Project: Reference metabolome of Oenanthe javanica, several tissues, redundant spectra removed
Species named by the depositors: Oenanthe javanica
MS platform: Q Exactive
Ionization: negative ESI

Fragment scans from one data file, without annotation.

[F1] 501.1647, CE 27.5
peak_mz;Relative
59.0125;49
79.9560;6
96.9589;100
103.0025;9
164.9854;4
241.0019;4
415.1643;96
416.1675;10
457.1746;40
458.1807;4
501.1646;25

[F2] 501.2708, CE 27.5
peak_mz;Relative
59.0125;100
71.0125;3
73.0282;5
101.0232;6

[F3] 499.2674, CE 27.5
peak_mz;Relative
59.0125;69
78.9578;10
152.9948;11
245.0426;6
271.2278;100
272.2311;11
499.2671;25

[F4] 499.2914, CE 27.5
peak_mz;Relative
59.0126;49
71.0125;14
73.0285;14
277.2168;100
278.2209;18
291.2332;60
351.0168;10
369.9338;10
403.9685;10

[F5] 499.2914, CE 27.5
peak_mz;Relative
59.0126;49
71.0125;14
73.0285;14
277.2168;100
278.2209;18
291.2332;60
351.0168;10
369.9338;10
403.9685;10

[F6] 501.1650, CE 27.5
peak_mz;Relative
59.0125;21
79.9561;6
96.9589;92
103.0025;8
164.9853;3
415.1643;100
416.1674;11
457.1750;36
458.1778;4
501.1651;25

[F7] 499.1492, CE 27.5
peak_mz;Relative
59.0125;15
79.9561;8
96.9589;100
103.0025;8
164.9852;3
241.0022;6
413.1486;88
414.1522;9
455.1591;38
456.1597;6
499.1497;26

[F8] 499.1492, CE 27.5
peak_mz;Relative
59.0125;12
79.9561;6
96.9589;100
103.0025;7
241.0022;7
413.1485;83
414.1514;9
455.1590;33
456.1585;5
499.1487;21

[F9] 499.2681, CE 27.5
peak_mz;Relative
59.0125;70
78.9578;9
152.9951;12
245.0422;6
271.2278;100
272.2312;10
499.2668;28

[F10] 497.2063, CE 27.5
peak_mz;Relative
59.0125;4
79.9561;5
96.9589;94
180.9804;4
191.0556;3
241.0021;9
329.2332;4
411.1330;10
453.1435;5
497.2056;100

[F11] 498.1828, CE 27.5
peak_mz;Relative
61.9870;100

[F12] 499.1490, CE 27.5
peak_mz;Relative
59.0125;16
79.9561;6
80.9639;3
96.9589;100
103.0025;7
191.0550;6
241.0022;7
413.1485;82
414.1523;10
455.1591;38
456.1624;4
499.1489;25

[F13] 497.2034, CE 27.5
peak_mz;Relative
59.0125;15
71.0124;4
79.9561;5
85.0282;5
87.0439;11
96.9588;73
103.0024;7
109.0283;11
134.0363;23
135.0441;100
136.0475;4
137.0962;11
153.0183;16
155.1068;55
179.0343;17
181.0863;5
199.0968;34
241.0020;6
241.1080;9
283.1186;13
343.1396;5
403.1605;10
411.1328;70
412.1355;9
453.1430;36
479.1920;80
480.1962;11
497.2032;29

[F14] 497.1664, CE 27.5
peak_mz;Relative
59.0126;7
71.0126;3
79.9560;3
81.0332;3
85.0283;4
87.0440;4
95.0128;2
96.9589;42
103.0025;3
108.0205;59
109.0284;43
135.0440;2
137.0961;5
152.0106;70
153.0185;33
155.1069;25
181.0866;2
191.0556;3
199.0969;7
241.0026;2
256.9968;2
283.1187;3
411.1328;34
412.1366;4
453.1462;13
497.1674;100

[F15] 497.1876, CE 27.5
peak_mz;Relative
59.0125;8
71.0125;9
83.0490;6
85.0282;3
89.0232;6
101.0232;8
111.0804;59
153.0909;5
173.0810;100
174.0844;5
187.0966;5
191.0556;3
197.0812;19
215.0918;9
245.1031;4
275.1134;21
335.1346;31
497.1880;29

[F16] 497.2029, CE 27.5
peak_mz;Relative
59.0125;12
71.0125;5
85.0282;5
87.0439;12
96.9589;41
134.0363;23
135.0441;100
136.0474;4
137.0961;13
153.0185;5
155.1068;67
156.1101;4
179.0342;7
179.1068;5
181.0860;6
191.1066;4
199.0969;31
241.0023;4
241.1081;7
283.1185;13
343.1392;5
403.1603;9
411.1329;40
412.1361;5
453.1429;17
479.1922;68
480.1949;10
497.2036;24

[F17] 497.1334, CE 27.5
peak_mz;Relative
59.0125;15
79.9560;7
96.9589;97
103.0024;10
241.0020;6
411.1329;100
412.1357;10
453.1434;47
454.1469;5
497.1334;51

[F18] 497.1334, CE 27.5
peak_mz;Relative
59.0125;17
69.0333;5
71.0125;4
78.9577;15
79.9560;7
80.9637;4
85.0282;5
93.0333;6
96.9589;100
99.9246;8
101.0233;5
103.0027;7
115.9196;16
116.9275;70
117.9277;4
135.0441;3
152.9950;25
191.0553;20
241.0020;10
411.1328;61
412.1381;13
433.1439;5
453.1432;26
454.1475;6
455.1418;4
497.1342;29

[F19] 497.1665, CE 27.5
peak_mz;Relative
96.9589;7
108.0205;3
109.0284;98
110.0317;3
153.0184;100
154.0218;4
155.1068;3
199.0970;6
343.1398;3
411.1332;5

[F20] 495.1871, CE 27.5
peak_mz;Relative
59.0125;28
69.0333;15
71.0125;13
73.0282;7
85.0283;11
87.0439;22
96.9588;35
97.0283;9
101.0232;10
107.0491;85
113.0231;6
137.0960;20
151.0392;32
155.1068;100
156.1102;5
179.1070;9
181.0869;9
191.0556;6
191.1075;7
195.1023;6
199.0969;66
241.1076;17
283.1187;30
300.0268;9
343.1399;9
415.1039;10
451.1973;32
495.1879;81

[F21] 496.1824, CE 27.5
peak_mz;Relative
61.9870;100

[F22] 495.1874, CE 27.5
peak_mz;Relative
59.0125;31
69.0333;17
71.0125;14
73.0282;7
85.0283;9
87.0439;24
96.9589;37
97.0282;8
98.9547;7
101.0234;9
103.0391;6
107.0491;87
137.0962;21
151.0390;34
155.1068;100
179.1072;7
181.0860;8
185.0083;5
191.0557;9
199.0969;74
241.1078;16
283.1185;28
300.0270;9
343.1409;10
415.1036;12
451.1159;8
451.1972;35
495.1881;82

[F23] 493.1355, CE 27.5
peak_mz;Relative
55.0176;3
59.0125;6
69.0333;100
71.0126;3
96.9589;9
97.0283;25
99.0076;25
141.0183;7
185.0083;51

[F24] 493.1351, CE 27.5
peak_mz;Relative
55.0176;4
59.0125;4
69.0332;100
71.0125;3
96.9589;17
97.0283;20
99.0076;26
134.0365;4
141.0183;9
185.0083;46
259.0125;4
407.1016;4
449.1120;8

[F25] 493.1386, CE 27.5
peak_mz;Relative
59.0125;15
79.9560;17
95.9510;5
96.9588;100
103.0026;7
241.0020;9
407.1379;97
408.1419;10
449.1486;38
450.1511;6
493.1380;41

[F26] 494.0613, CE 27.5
peak_mz;Relative
59.0125;13
69.0333;6
71.0125;4
79.9560;6
96.9589;100
103.0026;5
108.0206;8
109.0284;4
152.0106;9
152.9852;3
166.0501;39
167.0342;3
191.0553;4
241.0022;41
283.0129;14
397.0926;5
408.0601;12
409.1161;7
450.0708;14
494.0610;13

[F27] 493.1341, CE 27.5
peak_mz;Relative
59.0123;4
69.0333;64
71.0125;9
79.0177;5
95.0126;9
96.9589;25
97.0283;65
99.0074;14
123.0075;5
134.0363;64
135.0429;6
141.0184;100
177.0181;4
178.0264;10
185.0083;31
187.0749;4
203.0191;18
215.0334;4
231.1011;4
285.0393;4
287.0186;10
302.0418;4
307.1186;39
315.0134;5
330.0381;13
331.0466;7
407.1027;11
449.1114;5

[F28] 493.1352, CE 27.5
peak_mz;Relative
55.0176;4
59.0125;12
69.0332;100
71.0125;7
85.0282;3
89.0232;5
95.0128;3
96.9589;10
97.0282;21
99.0076;23
101.0232;3
141.0185;7
185.0083;48
191.0549;5
313.2383;14

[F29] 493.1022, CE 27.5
peak_mz;Relative
59.0126;14
69.0332;15
71.0126;4
79.9561;13
95.9511;9
96.9589;100
97.0283;4
99.0076;4
103.0025;8
123.0440;9
185.0084;7
203.0193;4
238.9868;4
241.0021;14
256.9973;21
283.0132;4
299.0078;12
342.9973;10
365.0543;9
407.0621;5
407.1028;14
449.1123;9
451.0563;4
451.1626;3
493.1023;10

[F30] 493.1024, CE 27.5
peak_mz;Relative
55.0176;3
59.0125;12
69.0333;100
71.0125;7
79.9561;5
80.9640;3
85.0282;3
89.0232;5
96.9589;72
97.0283;20
99.0076;24
101.0232;3
103.0024;5
134.0364;4
138.9697;5
141.0184;7
164.9857;4
185.0084;48
198.9911;5
241.0021;9
259.0128;17
301.0235;12
407.1017;21
449.1123;36
450.1133;4
493.0982;15
